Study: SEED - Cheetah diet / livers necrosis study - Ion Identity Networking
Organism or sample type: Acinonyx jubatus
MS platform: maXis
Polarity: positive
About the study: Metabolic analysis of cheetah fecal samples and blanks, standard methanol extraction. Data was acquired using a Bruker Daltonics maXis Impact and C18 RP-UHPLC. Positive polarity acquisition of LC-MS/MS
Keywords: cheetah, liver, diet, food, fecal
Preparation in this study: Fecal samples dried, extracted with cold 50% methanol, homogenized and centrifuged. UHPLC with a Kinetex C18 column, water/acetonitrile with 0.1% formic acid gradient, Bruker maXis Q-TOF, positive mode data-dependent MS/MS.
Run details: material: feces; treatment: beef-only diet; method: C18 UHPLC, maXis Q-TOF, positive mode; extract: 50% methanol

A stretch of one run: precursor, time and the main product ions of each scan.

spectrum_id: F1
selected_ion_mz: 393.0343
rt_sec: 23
data:
  156.981: 100
  174.992: 84
  193.002: 44
  275.008: 25
  293.018: 8
  138.970: 8
  211.014: 6
  175.995: 5
  256.997: 4
  157.983: 4

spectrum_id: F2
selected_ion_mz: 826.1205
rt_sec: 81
data:
  622.031: 100
  188.071: 51
  623.030: 18
  205.096: 16
  189.076: 9
  206.101: 4
  249.062: 3
  144.084: 3
  621.903: 3
  146.059: 3

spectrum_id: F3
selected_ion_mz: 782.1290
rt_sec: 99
data:
  144.081: 100
  622.030: 19
  161.107: 19
  145.083: 12
  623.031: 3
  162.109: 3

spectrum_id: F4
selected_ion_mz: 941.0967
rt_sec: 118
data:
  320.079: 100
  644.012: 22
  321.082: 14
  322.075: 5
  645.018: 4

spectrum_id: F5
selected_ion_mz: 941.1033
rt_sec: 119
data:
  320.079: 100
  644.007: 33
  321.081: 12
  322.080: 6
  645.009: 3
  622.032: 3

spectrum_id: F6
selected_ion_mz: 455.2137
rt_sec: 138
data:
  223.072: 100
  195.078: 84
  294.141: 16
  224.080: 14
  166.049: 12
  322.141: 8
  116.071: 7
  295.151: 6
  215.140: 6
  340.980: 5

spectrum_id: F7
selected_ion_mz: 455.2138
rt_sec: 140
data:
  223.073: 100
  195.076: 87
  224.076: 12
  294.143: 10
  116.070: 9
  161.072: 8
  196.079: 8
  322.142: 6
  213.089: 4
  166.048: 4
  159.028: 3

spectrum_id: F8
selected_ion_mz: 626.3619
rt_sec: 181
data:
  623.031: 100
  624.034: 26
  626.361: 24
  541.011: 11
  622.031: 5
  339.167: 5
  478.993: 4
  559.026: 4
  455.983: 3
  542.018: 3
  540.010: 2
  175.119: 2

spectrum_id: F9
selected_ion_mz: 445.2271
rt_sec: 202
data:
  216.138: 100
  184.091: 59
  185.098: 36
  401.235: 20
  217.143: 15
  188.108: 14
  202.123: 12
  201.117: 11
  342.162: 8
  187.144: 7
  186.104: 6
  343.165: 6
  86.096: 6
  402.242: 4
  403.237: 4
  120.081: 3
  146.027: 3
  125.018: 3
  136.078: 3
  189.110: 3
  171.117: 2
  143.118: 2
  214.118: 2

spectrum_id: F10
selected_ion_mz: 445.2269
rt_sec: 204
data:
  216.138: 100
  184.090: 62
  185.098: 41
  401.237: 25
  202.122: 15
  217.142: 14
  201.115: 10
  188.108: 9
  342.159: 6
  186.099: 6
  343.166: 5
  402.244: 5
  180.100: 4
  129.101: 4
  187.098: 4
  203.119: 3
  443.220: 3
  120.081: 3
  175.121: 3
  110.073: 2
  126.025: 2
  101.059: 2
  176.112: 2
  428.135: 2

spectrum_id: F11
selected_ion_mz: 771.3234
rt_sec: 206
data:
  164.057: 100
  486.241: 42
  486.743: 31
  337.121: 21
  136.061: 18
  487.249: 13
  456.730: 11
  510.231: 10
  457.224: 9
  165.061: 9
  738.284: 8
  452.223: 8
  338.124: 7
  369.147: 7
  173.089: 7
  478.197: 6
  129.104: 6
  511.222: 6
  739.279: 6
  303.143: 5
  156.076: 5
  430.236: 5
  251.098: 4
  479.220: 4
  166.087: 4
  355.234: 4
  771.313: 4

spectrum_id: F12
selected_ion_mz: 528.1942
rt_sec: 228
data:
  505.179: 100
  487.169: 43
  506.180: 22
  507.176: 11
  488.170: 10
  427.154: 6
  523.189: 6
  196.941: 5
  469.158: 4
  232.964: 4
  214.955: 4
  353.175: 4
  489.171: 3
  180.107: 3
  524.186: 3
  389.201: 3
  409.132: 3
  425.220: 3
  371.191: 2
  147.116: 2
  144.103: 2
  120.079: 2
  508.173: 2
  343.168: 2

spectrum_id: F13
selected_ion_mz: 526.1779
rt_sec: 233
data:
  503.163: 100
  485.152: 49
  504.166: 19
  486.154: 14
  505.162: 9
  405.193: 7
  387.182: 6
  521.171: 5
  369.173: 5
  467.144: 4
  487.150: 4
  423.206: 3
  196.943: 3

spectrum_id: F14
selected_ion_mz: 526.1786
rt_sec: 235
data:
  503.161: 100
  485.151: 57
  504.166: 21
  486.156: 14
  387.189: 10
  405.192: 9
  369.170: 8
  505.162: 8
  521.174: 7
  423.200: 4
  487.153: 4
  503.071: 3
  467.141: 3
  86.098: 2
  232.962: 2
  237.091: 2
  394.195: 2
  212.932: 2
  401.169: 2

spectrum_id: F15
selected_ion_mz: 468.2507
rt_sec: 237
data:
  344.173: 100
  343.167: 28
  345.173: 24
  285.159: 20
  466.288: 10
  468.249: 8
  286.168: 4
  263.010: 4
  146.066: 4
  166.085: 3
  448.177: 3

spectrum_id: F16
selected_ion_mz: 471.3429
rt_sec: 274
data:
  471.343: 100
  310.236: 34
  249.185: 27
  292.228: 21
  85.029: 20
  394.255: 13
  429.261: 13
  147.116: 8
  121.104: 8
  231.173: 7
  301.156: 7
  91.056: 6
  144.101: 6
  203.182: 6
  216.119: 6
  159.119: 5
  199.149: 5
  95.085: 5

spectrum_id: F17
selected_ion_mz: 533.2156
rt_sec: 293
data:
  142.939: 100
  413.268: 34
  417.240: 12
  144.935: 8
  414.265: 6
  418.241: 6
  435.259: 5
  533.213: 5
  399.224: 3
  143.937: 3
  145.108: 3
  431.279: 2
  427.214: 2
  513.172: 2

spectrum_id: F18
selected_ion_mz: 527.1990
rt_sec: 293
data:
  411.222: 100
  527.199: 65
  429.230: 59
  393.211: 57
  509.187: 32
  412.224: 26
  447.242: 24
  394.211: 17
  491.172: 16
  510.194: 10
  430.240: 9
  159.116: 6
  147.119: 5
  465.245: 5
  448.248: 5
  396.298: 5
  180.101: 5
  413.237: 5
  415.213: 5
  395.294: 5
  391.203: 4

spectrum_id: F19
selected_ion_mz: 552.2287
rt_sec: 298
data:
  413.237: 100
  493.194: 96
  395.226: 80
  511.204: 67
  431.248: 34
  396.230: 25
  414.240: 22
  494.200: 21
  512.207: 18
  495.198: 14
  393.210: 10
  411.222: 9
  355.265: 9
  432.249: 9
  147.117: 7
  215.180: 7
  429.233: 6
  513.206: 5
  357.281: 5
  243.208: 4
  433.256: 4
  412.225: 4
  309.255: 4
  509.187: 4
  201.164: 3
  415.240: 3
  550.339: 3
  403.107: 3

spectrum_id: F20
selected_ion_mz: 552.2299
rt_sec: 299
data:
  413.236: 100
  395.226: 71
  493.192: 57
  511.203: 51
  411.220: 35
  431.247: 30
  393.211: 22
  414.237: 19
  494.199: 18
  396.230: 16
  512.206: 15
  429.232: 15
  432.253: 12
  509.188: 10
  491.175: 10
  527.194: 10
  495.194: 9
  412.222: 8
  147.117: 7
  415.244: 7
  394.214: 6
  445.218: 6
  549.340: 5
  215.179: 5
  513.208: 5
  357.278: 4
  133.103: 4
  545.210: 4

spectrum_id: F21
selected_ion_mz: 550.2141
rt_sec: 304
data:
  527.199: 100
  447.244: 83
  509.187: 42
  545.210: 29
  411.221: 24
  429.229: 24
  528.203: 23
  448.245: 20
  510.193: 18
  529.196: 10
  430.232: 8
  412.224: 7
  511.189: 7
  546.211: 5
  547.206: 4
  449.248: 3
  465.258: 3
  355.268: 2

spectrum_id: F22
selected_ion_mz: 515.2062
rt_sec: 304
data:
  395.256: 100
  142.940: 45
  396.258: 29
  435.249: 15
  417.245: 11
  515.205: 8
  513.351: 8
  418.243: 6
  417.213: 4

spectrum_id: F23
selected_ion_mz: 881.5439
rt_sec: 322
data:
  355.265: 100
  373.274: 71
  357.279: 59
  356.267: 22
  374.276: 16
  358.284: 11
  337.251: 5
  375.280: 5
  339.268: 3
  391.281: 3
  359.276: 3
  195.137: 3
  261.188: 2
  321.267: 2

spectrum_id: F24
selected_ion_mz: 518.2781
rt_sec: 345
data:
  431.246: 100
  413.235: 71
  449.259: 71
  467.268: 55
  395.226: 32
  432.250: 30
  414.239: 29
  450.262: 23
  495.262: 16
  468.273: 14
  463.284: 13
  477.253: 8
  485.272: 8
  396.230: 7
  433.245: 5
  496.265: 5
  451.259: 4
  447.242: 4
  464.296: 3
  383.332: 3
  429.235: 3
  497.264: 3
  465.247: 3
  397.227: 3
  365.316: 3
  469.268: 2
  109.102: 2

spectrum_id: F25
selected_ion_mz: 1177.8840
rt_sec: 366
data:
  357.279: 100
  358.282: 26
  375.289: 18
  785.592: 15
  786.595: 8
  339.269: 6
  376.293: 5
  359.286: 3
  767.582: 3
  787.600: 2
  393.299: 2

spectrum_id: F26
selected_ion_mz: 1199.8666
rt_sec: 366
data:
  415.282: 100
  416.286: 26
  807.574: 18
  433.293: 13
  808.577: 10
  417.289: 4
  434.297: 4
  809.579: 3

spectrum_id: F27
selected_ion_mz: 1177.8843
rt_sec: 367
data:
  357.279: 100
  358.283: 26
  375.290: 17
  785.591: 11
  339.269: 7
  786.594: 6
  376.294: 4
  359.287: 3
  767.582: 2

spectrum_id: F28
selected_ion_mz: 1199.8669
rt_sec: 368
data:
  415.282: 100
  413.267: 22
  416.286: 21
  433.292: 16
  807.576: 15
  414.270: 7
  434.298: 6
  808.575: 5
  417.289: 5

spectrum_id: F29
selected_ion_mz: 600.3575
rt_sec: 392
data:
  577.342: 100
  595.352: 43
  578.346: 38
  559.333: 29
  596.356: 13
  579.349: 10
  560.336: 9
  581.338: 2

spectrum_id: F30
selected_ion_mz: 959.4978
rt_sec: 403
data:
  959.497: 100
  169.049: 4

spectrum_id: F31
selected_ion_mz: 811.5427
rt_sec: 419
data:
  811.544: 100
  337.110: 5

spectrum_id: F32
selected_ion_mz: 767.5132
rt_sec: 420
data:
  767.512: 100
  462.278: 4

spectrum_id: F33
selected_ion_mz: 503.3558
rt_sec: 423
data:
  503.355: 100
  451.274: 16
  415.251: 14
  433.266: 12
  397.240: 7
  434.263: 4
  452.277: 4
  416.259: 3
  398.240: 2
  501.375: 1
  435.265: 1

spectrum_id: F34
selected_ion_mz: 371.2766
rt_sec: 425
data:
  371.277: 100
  283.265: 14
  324.325: 6
  284.259: 5
  99.061: 3

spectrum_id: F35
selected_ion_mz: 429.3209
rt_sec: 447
data:
  311.296: 100
  429.319: 72
  165.090: 18
  312.298: 13
  137.098: 4

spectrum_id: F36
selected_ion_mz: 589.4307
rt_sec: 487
data:
  589.429: 100
  310.309: 11
  184.892: 6

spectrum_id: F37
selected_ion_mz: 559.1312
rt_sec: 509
data:
  559.131: 100
  357.070: 7
  225.062: 4
  356.067: 4
  223.069: 3
  281.049: 3
  224.066: 3
  227.040: 3
  301.056: 3
  355.067: 3
  373.087: 3
  299.059: 2
  287.004: 2
  300.060: 2
  226.048: 2
  312.304: 2

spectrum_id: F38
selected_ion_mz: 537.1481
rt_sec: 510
data:
  355.069: 100
  223.064: 54
  285.012: 46
  299.062: 40
  356.070: 31
  497.273: 31
  225.045: 30
  266.998: 27
  357.067: 27
  207.032: 18
  363.167: 17
  282.280: 16
  281.055: 13
  300.058: 12
  224.063: 12
  371.103: 10
  73.047: 10
  91.058: 9
  364.176: 9
  288.010: 8
  286.017: 8
  299.304: 8
  268.981: 7
  373.082: 7
  256.267: 7
  359.029: 7
  287.005: 6
  184.889: 6

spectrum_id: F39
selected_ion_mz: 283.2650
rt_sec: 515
data:
  220.868: 100
  102.093: 93
  210.883: 86
  228.897: 58
  233.902: 53
  116.971: 45
  88.077: 44
  215.890: 41
  233.880: 40
  81.071: 33
  202.867: 32

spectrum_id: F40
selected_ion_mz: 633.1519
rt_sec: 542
data:
  633.150: 100
  357.069: 11
  355.072: 5
  356.071: 5
  225.060: 4
  223.064: 3
  285.010: 3
  224.063: 3
  283.266: 3
  311.292: 3
  300.064: 3
  301.062: 3
  299.065: 2
  373.101: 2
  343.016: 2
  361.027: 2
  282.053: 2
  287.006: 2
  358.062: 2
  227.042: 2
  309.273: 1
  359.031: 1
  266.992: 1
  283.051: 1
  268.992: 1
  371.097: 1
  268.001: 1
  281.053: 1

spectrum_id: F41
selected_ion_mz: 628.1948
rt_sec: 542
data:
  355.069: 100
  223.064: 40
  299.062: 38
  356.069: 30
  285.011: 28
  371.100: 22
  357.067: 19
  225.044: 19
  281.053: 19
  359.028: 18
  300.065: 17
  266.998: 13
  341.017: 13
  149.045: 11
  429.086: 10
  297.082: 9
  360.030: 8
  224.065: 8
  301.058: 7
  73.047: 6
  286.013: 5
  372.101: 5
  445.121: 5
  207.034: 5
  167.055: 4
  282.053: 4
  373.094: 4
  298.084: 4

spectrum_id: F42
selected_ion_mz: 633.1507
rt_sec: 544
data:
  633.152: 100
  357.069: 9
  356.068: 6
  355.074: 6
  223.065: 5
  283.262: 4
  285.012: 4
  224.067: 4
  358.068: 3
  268.996: 3
  301.060: 3
  225.053: 2
  300.061: 2
  361.028: 2
  373.097: 2
  299.064: 2
  311.296: 2
  283.051: 2
  287.005: 2
  73.049: 2
  340.042: 2
  227.038: 2
  226.043: 1
  266.999: 1
  286.008: 1
  360.029: 1
  431.096: 1
  149.045: 1

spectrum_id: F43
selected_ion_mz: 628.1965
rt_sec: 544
data:
  355.071: 100
  285.010: 44
  356.069: 43
  223.064: 38
  299.061: 36
  357.068: 31
  266.999: 24
  359.029: 21
  371.099: 21
  225.043: 17
  281.054: 16
  224.064: 15
  286.010: 15
  341.017: 13
  73.047: 13
  226.046: 12
  301.058: 12
  149.044: 9
  303.020: 9
  297.082: 8
  167.058: 8
  360.027: 8
  372.100: 7
  342.020: 7
  300.064: 7
  207.037: 6
  429.095: 6
  287.008: 6

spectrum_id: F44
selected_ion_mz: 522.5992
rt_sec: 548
data:
  522.599: 100
  298.346: 5

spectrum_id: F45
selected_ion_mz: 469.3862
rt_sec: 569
data:
  469.388: 100
  284.811: 7
  270.238: 5

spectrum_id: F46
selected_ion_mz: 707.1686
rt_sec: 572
data:
  707.169: 100
  357.068: 7
  355.073: 5
  356.073: 3
  299.062: 3
  358.069: 2
  359.029: 2
  223.065: 2
  301.060: 2
  373.098: 2
  286.012: 2
  224.064: 2
  73.047: 2
  287.005: 2
  225.060: 1
  361.022: 1
  343.014: 1
  372.100: 1
  283.047: 1
  431.086: 1
  362.027: 1
  281.051: 1
  285.010: 1
  447.115: 1
  371.096: 1
  374.102: 1
  430.092: 1
  284.051: 1

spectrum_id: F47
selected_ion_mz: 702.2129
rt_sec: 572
data:
  355.070: 100
  223.063: 49
  359.029: 46
  299.061: 38
  356.071: 34
  285.008: 29
  429.087: 28
  357.067: 23
  371.101: 22
  341.016: 21
  225.045: 18
  360.031: 16
  281.051: 13
  149.045: 12
  372.102: 11
  224.063: 10
  167.057: 10
  300.064: 10
  266.999: 9
  445.120: 8
  286.011: 8
  301.061: 8
  361.028: 8
  342.021: 7
  297.085: 7
  431.091: 7
  73.046: 6
  430.094: 6

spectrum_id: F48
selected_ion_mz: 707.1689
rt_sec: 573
data:
  707.167: 100
  357.069: 7
  361.027: 4
  356.071: 3
  355.070: 3
  223.062: 3
  299.061: 3
  286.010: 2
  224.062: 2
  358.064: 2
  285.009: 2
  300.060: 2
  73.048: 2
  301.059: 2
  359.027: 2
  281.048: 2
  360.024: 2
  371.113: 2
  287.008: 2
  373.102: 2
  227.041: 1
  284.816: 1
  431.093: 1
  149.048: 1
  429.086: 1
  267.000: 1
  342.018: 1
  225.061: 1

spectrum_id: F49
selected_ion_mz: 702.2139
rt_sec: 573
data:
  355.070: 100
  299.062: 35
  359.028: 35
  356.069: 30
  223.064: 26
  285.008: 22
  281.049: 21
  429.090: 20
  357.070: 20
  225.044: 17
  341.018: 15
  371.099: 15
  300.063: 14
  361.026: 11
  297.082: 9
  430.093: 9
  73.046: 9
  360.023: 9
  266.999: 8
  373.091: 8
  224.067: 7
  342.025: 7
  301.059: 6
  286.015: 6
  372.105: 6
  446.116: 5
  287.001: 5
  445.121: 5

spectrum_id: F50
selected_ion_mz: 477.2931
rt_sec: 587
data:
  253.043: 100
  309.105: 68
  365.169: 47
  310.108: 15
  366.172: 13
  271.053: 11
  254.045: 10
  147.116: 7
  138.907: 5
  177.011: 4
  298.350: 4
  137.012: 4

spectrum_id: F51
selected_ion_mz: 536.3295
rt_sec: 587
data:
  365.167: 100
  309.107: 84
  253.043: 71
  282.280: 67
  499.275: 50
  421.234: 24
  366.170: 18
  299.304: 16
  283.281: 15
  281.294: 12
  310.108: 12
  254.046: 7
  383.174: 7
  408.789: 5
  271.051: 5
  500.280: 4
  363.796: 4
  426.792: 4
  381.809: 4
  272.059: 3
  300.312: 3
  422.233: 3
  477.301: 3
  198.863: 3
  280.872: 3
